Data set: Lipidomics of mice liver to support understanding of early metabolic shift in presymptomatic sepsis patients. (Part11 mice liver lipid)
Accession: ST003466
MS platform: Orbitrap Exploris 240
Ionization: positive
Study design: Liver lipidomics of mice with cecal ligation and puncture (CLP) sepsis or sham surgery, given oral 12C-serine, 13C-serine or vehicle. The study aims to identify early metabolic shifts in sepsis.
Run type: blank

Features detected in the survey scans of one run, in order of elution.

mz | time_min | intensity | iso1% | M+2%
422.882 | 18.46 | 6.4e4 | - | -
934.028 | 18.46 | 6.2e4 | - | -
535.335 | 18.46 | 6.2e4 | - | -
516.374 | 18.46 | 6.1e4 | - | -
584.358 | 18.46 | 4.9e4 | - | -
819.595 | 18.46 | 4.7e4 | - | -
801.587 | 18.47 | 8.0e4 | - | -
682.513 | 18.47 | 6.0e4 | - | -
559.425 | 18.47 | 5.4e4 | - | -
681.845 | 18.48 | 1.2e5 | - | -
898.667 | 18.48 | 9.4e4 | - | -
735.536 | 18.48 | 6.1e4 | - | -
322.210 | 18.48 | 5.9e4 | - | -
587.868 | 18.48 | 5.4e4 | - | -
413.885 | 18.48 | 5.2e4 | - | -
485.388 | 18.48 | 4.6e4 | - | -
1090.740 | 18.49 | 8.7e4 | - | -
726.533 | 18.49 | 7.5e4 | - | -
714.527 | 18.49 | 7.1e4 | - | -
499.816 | 18.49 | 6.1e4 | - | -
788.682 | 18.49 | 4.8e4 | - | -
738.042 | 18.50 | 6.5e4 | - | -
705.519 | 18.50 | 5.5e4 | - | -
412.853 | 18.50 | 5.4e4 | - | -
875.318 | 18.51 | 7.6e4 | - | -
849.629 | 18.51 | 6.6e4 | - | -
447.346 | 18.51 | 6.4e4 | - | -
672.526 | 18.51 | 5.9e4 | - | -
460.365 | 18.51 | 5.0e4 | - | -
804.582 | 18.51 | 4.9e4 | - | -
629.195 | 18.51 | 4.6e4 | - | -
755.554 | 18.52 | 7.2e4 | - | -
768.563 | 18.52 | 6.7e4 | - | -
413.266 | 18.52 | 5.4e4 | - | -
573.441 | 18.52 | 5.4e4 | - | -
1021.700 | 18.52 | 5.3e4 | - | -
774.564 | 18.53 | 1.7e5 | - | -
661.495 | 18.53 | 7.4e4 | - | -
992.071 | 18.53 | 6.2e4 | - | -
1024.621 | 18.53 | 6.1e4 | - | -
565.567 | 18.53 | 5.7e4 | - | -
834.613 | 18.53 | 5.7e4 | - | -
565.761 | 18.53 | 5.7e4 | - | -
663.165 | 18.53 | 5.3e4 | - | -
1014.751 | 18.53 | 5.1e4 | - | -
740.885 | 18.54 | 6.6e4 | - | -
406.389 | 18.54 | 5.3e4 | - | -
1101.816 | 18.54 | 5.1e4 | - | -
772.567 | 18.55 | 1.1e5 | - | -
861.631 | 18.55 | 6.0e4 | - | -
920.668 | 18.55 | 6.0e4 | - | -
738.210 | 18.55 | 5.2e4 | - | -
482.856 | 18.55 | 5.1e4 | - | -
848.628 | 18.57 | 5.7e4 | - | -
795.581 | 18.57 | 5.4e4 | - | -
614.448 | 18.57 | 4.7e4 | - | -
753.560 | 18.58 | 1.2e5 | - | -
1042.770 | 18.58 | 7.1e4 | - | -
691.507 | 18.58 | 7.0e4 | - | -
784.574 | 18.58 | 6.7e4 | - | -
573.359 | 18.58 | 6.6e4 | - | -
780.571 | 18.58 | 6.5e4 | - | -
983.715 | 18.58 | 5.7e4 | - | -
865.528 | 18.58 | 5.3e4 | - | -
634.876 | 18.58 | 4.7e4 | - | -
408.368 | 18.59 | 1.2e5 | - | -
731.037 | 18.59 | 6.5e4 | - | -
673.494 | 18.59 | 6.3e4 | - | -
702.504 | 18.59 | 5.1e4 | - | -
300.202 | 18.59 | 5.0e4 | - | -
859.627 | 18.60 | 7.2e4 | - | -
847.618 | 18.60 | 7.2e4 | - | -
895.334 | 18.60 | 5.3e4 | - | -
765.061 | 18.60 | 5.2e4 | - | -
875.318 | 18.60 | 5.2e4 | - | -
800.716 | 18.60 | 5.0e4 | - | -
894.663 | 18.61 | 6.9e4 | - | -
631.393 | 18.61 | 5.9e4 | - | -
546.831 | 18.61 | 5.4e4 | - | -
335.869 | 18.61 | 4.8e4 | - | -
837.622 | 18.62 | 7.1e4 | - | -
719.535 | 18.62 | 6.9e4 | - | -
914.679 | 18.62 | 6.8e4 | - | -
815.597 | 18.62 | 6.5e4 | 68 | -
813.597 | 18.62 | 6.3e4 | - | -
1077.765 | 18.62 | 4.8e4 | - | -
963.702 | 18.62 | 4.8e4 | - | -
469.296 | 18.62 | 4.7e4 | - | -
718.530 | 18.63 | 7.1e4 | - | -
705.521 | 18.63 | 5.3e4 | - | -
894.999 | 18.64 | 8.0e4 | - | -
830.609 | 18.64 | 7.8e4 | - | -
477.302 | 18.64 | 6.3e4 | - | -
767.562 | 18.65 | 8.8e4 | - | -
787.076 | 18.65 | 5.5e4 | - | -
698.514 | 18.65 | 5.5e4 | - | -
808.590 | 18.66 | 7.9e4 | 71 | -
734.529 | 18.66 | 6.2e4 | - | -
834.614 | 18.66 | 6.0e4 | - | -
692.836 | 18.66 | 5.1e4 | - | -
972.389 | 18.68 | 9.0e4 | - | -
757.555 | 18.68 | 8.6e4 | - | -
686.505 | 18.68 | 8.2e4 | - | -
760.059 | 18.68 | 6.5e4 | - | -
229.180 | 18.68 | 6.3e4 | - | -
1072.794 | 18.69 | 5.7e4 | - | -
224.128 | 18.69 | 5.0e4 | - | -
379.305 | 18.69 | 4.9e4 | - | -
832.607 | 18.70 | 7.3e4 | - | -
436.400 | 18.70 | 6.6e4 | - | -
542.390 | 18.70 | 5.9e4 | - | -
891.647 | 18.70 | 5.2e4 | - | -
331.248 | 18.71 | 1.5e5 | - | -
953.375 | 18.71 | 7.2e4 | - | -
665.460 | 18.71 | 6.3e4 | - | -
291.253 | 18.71 | 5.8e4 | - | -
695.521 | 18.71 | 5.6e4 | - | -
979.764 | 18.71 | 5.4e4 | - | -
516.374 | 18.71 | 5.3e4 | - | -
699.515 | 18.71 | 5.3e4 | - | -
864.634 | 18.71 | 4.6e4 | - | -
797.928 | 18.72 | 9.9e4 | - | -
933.693 | 18.72 | 9.2e4 | - | -
711.398 | 18.72 | 8.4e4 | - | -
643.819 | 18.72 | 7.2e4 | - | -
821.107 | 18.72 | 7.1e4 | - | -
789.246 | 18.72 | 6.8e4 | - | -
775.564 | 18.72 | 6.1e4 | - | -
634.875 | 18.72 | 5.8e4 | - | -
752.886 | 18.72 | 5.3e4 | - | -
496.384 | 18.72 | 5.0e4 | - | -
1217.398 | 18.72 | 4.8e4 | - | -
777.235 | 18.73 | 8.7e4 | - | -
869.647 | 18.73 | 8.3e4 | - | -
775.689 | 18.73 | 8.2e4 | - | -
439.382 | 18.73 | 7.2e4 | - | -
1101.315 | 18.73 | 6.9e4 | - | -
777.071 | 18.73 | 6.2e4 | - | -
743.677 | 18.73 | 6.1e4 | - | -
848.627 | 18.73 | 6.0e4 | - | -
329.005 | 18.73 | 5.6e4 | - | -
1010.744 | 18.73 | 5.5e4 | - | -
629.196 | 18.73 | 4.6e4 | - | -
772.067 | 18.73 | 4.6e4 | - | -
833.606 | 18.74 | 9.1e4 | - | -
706.521 | 18.74 | 6.2e4 | - | -
837.291 | 18.75 | 1.1e5 | - | -
732.445 | 18.75 | 6.6e4 | - | -
835.618 | 18.75 | 6.4e4 | - | -
865.528 | 18.75 | 5.0e4 | - | -
723.582 | 18.75 | 4.9e4 | - | -
869.147 | 18.76 | 1.2e5 | - | -
840.624 | 18.76 | 8.4e4 | - | -
817.276 | 18.76 | 8.0e4 | - | -
675.508 | 18.76 | 6.9e4 | - | -
784.575 | 18.76 | 5.4e4 | - | -
772.234 | 18.76 | 5.2e4 | - | -
855.971 | 18.77 | 7.0e4 | - | -
934.027 | 18.77 | 6.9e4 | - | -
837.623 | 18.77 | 6.4e4 | - | -
1100.811 | 18.77 | 5.9e4 | - | -
500.379 | 18.77 | 5.6e4 | - | -
339.345 | 18.77 | 5.5e4 | - | -
305.912 | 18.77 | 5.3e4 | - | -
1159.356 | 18.77 | 5.0e4 | - | -
372.244 | 18.79 | 1.5e5 | - | -
788.479 | 18.79 | 1.0e5 | - | -
389.337 | 18.79 | 5.7e4 | - | -
571.429 | 18.79 | 5.7e4 | - | -
740.710 | 18.79 | 5.6e4 | - | -
794.581 | 18.79 | 5.6e4 | - | -
981.598 | 18.79 | 5.5e4 | - | -
297.204 | 18.79 | 5.2e4 | - | -
914.677 | 18.79 | 5.0e4 | - | -
267.132 | 18.79 | 5.0e4 | - | -
459.362 | 18.80 | 1.3e5 | 34 | -
791.588 | 18.80 | 9.6e4 | - | -
804.087 | 18.80 | 6.8e4 | - | -
849.631 | 18.80 | 6.1e4 | - | -
299.062 | 18.80 | 5.5e4 | - | -
485.388 | 18.80 | 4.8e4 | - | -
1013.749 | 18.81 | 8.7e4 | - | -
385.179 | 18.81 | 5.4e4 | - | -
748.214 | 18.81 | 5.1e4 | - | -
413.885 | 18.81 | 4.9e4 | - | -
403.353 | 18.82 | 9.5e4 | - | -
861.631 | 18.82 | 6.4e4 | - | -
972.389 | 18.82 | 6.2e4 | - | -
607.959 | 18.82 | 6.2e4 | - | -
363.311 | 18.82 | 5.1e4 | - | -
304.896 | 18.82 | 4.9e4 | - | -
683.600 | 18.82 | 4.9e4 | - | -
510.400 | 18.83 | 7.2e4 | - | -
379.917 | 18.83 | 5.8e4 | - | -
565.567 | 18.83 | 5.8e4 | - | -
702.014 | 18.83 | 5.5e4 | - | -
427.846 | 18.83 | 5.0e4 | - | -
658.477 | 18.84 | 5.4e4 | - | -
703.215 | 18.84 | 5.3e4 | - | -
762.890 | 18.84 | 5.2e4 | - | -
762.560 | 18.85 | 8.8e4 | - | -
322.210 | 18.85 | 6.1e4 | - | -
927.189 | 18.86 | 1.2e5 | - | -
701.860 | 18.86 | 1.0e5 | - | -
825.604 | 18.86 | 7.4e4 | - | -
956.707 | 18.86 | 7.0e4 | - | -
824.604 | 18.86 | 6.9e4 | - | -
631.393 | 18.86 | 6.5e4 | - | -
491.309 | 18.86 | 6.3e4 | - | -
557.445 | 18.86 | 5.8e4 | - | -
285.154 | 18.86 | 5.6e4 | - | -
413.266 | 18.86 | 5.0e4 | - | -
636.980 | 18.87 | 9.5e4 | - | -
445.346 | 18.87 | 6.4e4 | - | -
983.717 | 18.87 | 6.1e4 | - | -
800.715 | 18.87 | 4.9e4 | - | -
750.218 | 18.87 | 4.6e4 | - | -
585.444 | 18.88 | 1.0e5 | - | -
728.535 | 18.88 | 6.5e4 | - | -
238.099 | 18.88 | 6.1e4 | - | -
725.530 | 18.88 | 6.0e4 | - | -
557.348 | 18.88 | 5.4e4 | - | -
798.262 | 18.90 | 1.6e5 | - | -
497.424 | 18.90 | 6.3e4 | - | -
909.555 | 18.90 | 6.1e4 | - | -
301.142 | 18.91 | 8.2e4 | - | -
788.578 | 18.91 | 7.9e4 | - | -
776.473 | 18.91 | 7.6e4 | - | -
1043.772 | 18.91 | 6.9e4 | - | -
765.226 | 18.91 | 6.4e4 | - | -
1014.751 | 18.91 | 6.0e4 | - | -
927.688 | 18.92 | 8.7e4 | - | -
699.515 | 18.92 | 8.1e4 | - | -
682.513 | 18.92 | 7.1e4 | - | -
1130.334 | 18.92 | 6.9e4 | - | -
755.221 | 18.92 | 6.9e4 | - | -
795.584 | 18.92 | 6.7e4 | - | -
559.425 | 18.92 | 5.9e4 | - | -
738.042 | 18.92 | 5.0e4 | 98 | -
801.588 | 18.93 | 8.3e4 | - | -
806.593 | 18.93 | 8.1e4 | - | -
934.682 | 18.93 | 7.5e4 | - | -
688.520 | 18.93 | 6.7e4 | - | -
832.241 | 18.93 | 6.5e4 | - | -
251.047 | 18.93 | 6.4e4 | - | -
1091.743 | 18.93 | 6.4e4 | - | -
767.065 | 18.93 | 6.2e4 | - | -
595.371 | 18.93 | 5.5e4 | - | -
659.514 | 18.93 | 5.0e4 | - | -
608.385 | 18.94 | 6.7e4 | - | -
828.607 | 18.94 | 5.4e4 | - | -
769.566 | 18.94 | 5.3e4 | - | -
757.554 | 18.94 | 5.2e4 | - | -
661.248 | 18.94 | 5.1e4 | - | -
811.605 | 18.95 | 1.1e5 | - | -
985.730 | 18.95 | 1.0e5 | - | -
714.527 | 18.95 | 7.2e4 | - | -
673.413 | 18.95 | 4.7e4 | - | -
772.567 | 18.96 | 1.1e5 | - | -
284.910 | 18.96 | 7.5e4 | - | -
339.345 | 18.96 | 7.0e4 | - | -
436.399 | 18.96 | 6.6e4 | - | -
1021.701 | 18.96 | 6.0e4 | - | -
534.283 | 18.96 | 5.5e4 | - | -
469.296 | 18.96 | 4.9e4 | - | -
615.453 | 18.96 | 4.7e4 | - | -
856.637 | 18.97 | 9.6e4 | - | -
628.464 | 18.97 | 8.3e4 | - | -
735.876 | 18.97 | 6.6e4 | - | -
1063.785 | 18.97 | 6.5e4 | - | -
614.449 | 18.97 | 6.5e4 | - | -
895.665 | 18.97 | 6.2e4 | - | -
855.970 | 18.97 | 5.8e4 | - | -
573.440 | 18.97 | 5.7e4 | - | -
1130.836 | 18.97 | 5.7e4 | - | -
934.028 | 18.97 | 5.7e4 | - | -
475.415 | 18.97 | 5.5e4 | - | -
1071.792 | 18.98 | 9.3e4 | 91 | -
643.820 | 18.98 | 6.8e4 | - | -
624.236 | 18.98 | 6.1e4 | - | -
425.364 | 18.98 | 5.8e4 | - | -
789.078 | 18.98 | 5.1e4 | - | -
473.377 | 18.99 | 1.6e5 | - | -
743.547 | 18.99 | 9.0e4 | - | -
767.562 | 18.99 | 8.3e4 | - | -
823.602 | 18.99 | 7.3e4 | - | -
477.301 | 18.99 | 6.8e4 | - | -
565.855 | 18.99 | 6.7e4 | - | -
675.507 | 18.99 | 5.9e4 | - | -
1068.646 | 18.99 | 5.5e4 | - | -
487.393 | 19.00 | 1.1e5 | 39 | -
229.109 | 19.00 | 9.9e4 | - | -
210.110 | 19.00 | 8.7e4 | - | -
1100.811 | 19.00 | 6.2e4 | - | -
821.109 | 19.00 | 5.6e4 | - | -
794.248 | 19.00 | 5.4e4 | - | -
352.246 | 19.00 | 5.2e4 | - | -
311.929 | 19.00 | 4.7e4 | - | -
658.479 | 19.02 | 6.4e4 | - | -
834.612 | 19.02 | 6.3e4 | - | -
953.041 | 19.02 | 6.3e4 | - | -
914.679 | 19.02 | 6.2e4 | - | -
717.524 | 19.02 | 6.0e4 | - | -
573.359 | 19.02 | 5.7e4 | - | -
1188.376 | 19.02 | 4.9e4 | - | -
813.594 | 19.02 | 4.6e4 | - | -
464.374 | 19.03 | 1.1e5 | - | -
818.276 | 19.03 | 8.3e4 | - | -
793.580 | 19.03 | 6.8e4 | - | -
766.561 | 19.03 | 6.6e4 | - | -
1077.766 | 19.03 | 5.8e4 | - | -
798.924 | 19.03 | 5.2e4 | - | -
521.328 | 19.04 | 1.3e5 | - | -
483.409 | 19.04 | 9.7e4 | - | -
767.730 | 19.04 | 6.2e4 | - | -
579.362 | 19.04 | 5.4e4 | - | -
837.620 | 19.04 | 5.1e4 | - | -
768.562 | 19.05 | 7.7e4 | - | -
498.452 | 19.05 | 6.3e4 | - | -
695.520 | 19.05 | 6.2e4 | - | -
991.734 | 19.05 | 6.0e4 | - | -
300.202 | 19.05 | 5.8e4 | - | -
775.566 | 19.06 | 6.8e4 | - | -
780.573 | 19.06 | 6.4e4 | - | -
653.407 | 19.06 | 6.1e4 | - | -
914.013 | 19.06 | 6.1e4 | 116 | -
788.681 | 19.06 | 6.0e4 | - | -
895.333 | 19.06 | 5.7e4 | - | -
389.337 | 19.06 | 5.4e4 | - | -
920.558 | 19.06 | 5.3e4 | - | -
381.298 | 19.06 | 4.8e4 | - | -
753.561 | 19.07 | 1.0e5 | - | -
643.151 | 19.07 | 9.7e4 | - | -
725.530 | 19.07 | 7.3e4 | - | -
535.335 | 19.07 | 6.6e4 | - | -
363.310 | 19.07 | 5.2e4 | - | -
529.332 | 19.07 | 5.1e4 | - | -
803.589 | 19.08 | 1.1e5 | - | -
757.555 | 19.08 | 8.3e4 | - | -
731.036 | 19.08 | 7.4e4 | - | -
1040.632 | 19.08 | 7.3e4 | - | -
297.204 | 19.08 | 5.4e4 | - | -
890.651 | 19.08 | 5.1e4 | - | -
796.582 | 19.09 | 8.5e4 | - | -
760.057 | 19.09 | 7.4e4 | - | -
894.999 | 19.09 | 7.4e4 | - | -
972.721 | 19.09 | 7.2e4 | - | -
585.109 | 19.09 | 6.3e4 | - | -
595.372 | 19.09 | 6.2e4 | - | -
823.603 | 19.09 | 6.0e4 | - | -
220.003 | 19.09 | 5.9e4 | - | -
549.918 | 19.09 | 5.8e4 | - | -
299.062 | 19.09 | 4.6e4 | - | -
623.803 | 19.10 | 9.4e4 | - | -
835.618 | 19.10 | 9.2e4 | - | -
727.535 | 19.10 | 7.3e4 | - | -
673.494 | 19.11 | 9.5e4 | - | -
740.885 | 19.11 | 8.3e4 | - | -
850.625 | 19.11 | 8.0e4 | - | -
856.637 | 19.11 | 7.6e4 | - | -
1034.823 | 19.11 | 6.5e4 | - | -
665.460 | 19.11 | 6.0e4 | - | -
474.380 | 19.11 | 5.7e4 | - | -
608.385 | 19.11 | 5.6e4 | - | -
815.596 | 19.11 | 5.5e4 | - | -
672.526 | 19.11 | 5.5e4 | - | -
484.348 | 19.11 | 4.9e4 | - | -
601.472 | 19.11 | 4.7e4 | - | -
568.348 | 19.11 | 4.7e4 | - | -
705.520 | 19.12 | 9.0e4 | - | -
211.144 | 19.12 | 5.5e4 | - | -
298.347 | 19.12 | 5.5e4 | - | -
637.306 | 19.12 | 4.7e4 | - | -
748.544 | 19.14 | 1.2e5 | 72 | -
776.234 | 19.14 | 7.5e4 | - | -
631.393 | 19.14 | 6.8e4 | - | -
956.709 | 19.14 | 6.5e4 | - | -
229.180 | 19.14 | 5.7e4 | - | -
601.374 | 19.14 | 5.1e4 | - | -
357.147 | 19.15 | 9.2e4 | - | -
779.573 | 19.15 | 8.5e4 | - | -
492.405 | 19.15 | 7.3e4 | - | -
607.959 | 19.15 | 6.8e4 | - | -
587.869 | 19.15 | 6.1e4 | - | -
546.831 | 19.15 | 5.3e4 | - | -
1130.333 | 19.15 | 5.1e4 | - | -
335.869 | 19.15 | 5.0e4 | - | -
760.227 | 19.16 | 1.1e5 | - | -
603.452 | 19.16 | 6.7e4 | - | -
818.594 | 19.17 | 1.0e5 | - | -
516.374 | 19.17 | 7.2e4 | - | -
893.662 | 19.17 | 5.9e4 | - | -
1008.729 | 19.17 | 5.0e4 | - | -
412.853 | 19.17 | 5.0e4 | - | -
782.583 | 19.18 | 1.0e5 | - | -
836.622 | 19.18 | 9.8e4 | - | -
769.564 | 19.18 | 7.6e4 | 76 | -
521.830 | 19.18 | 7.2e4 | - | -
728.534 | 19.18 | 7.0e4 | - | -
1100.810 | 19.18 | 5.5e4 | - | -
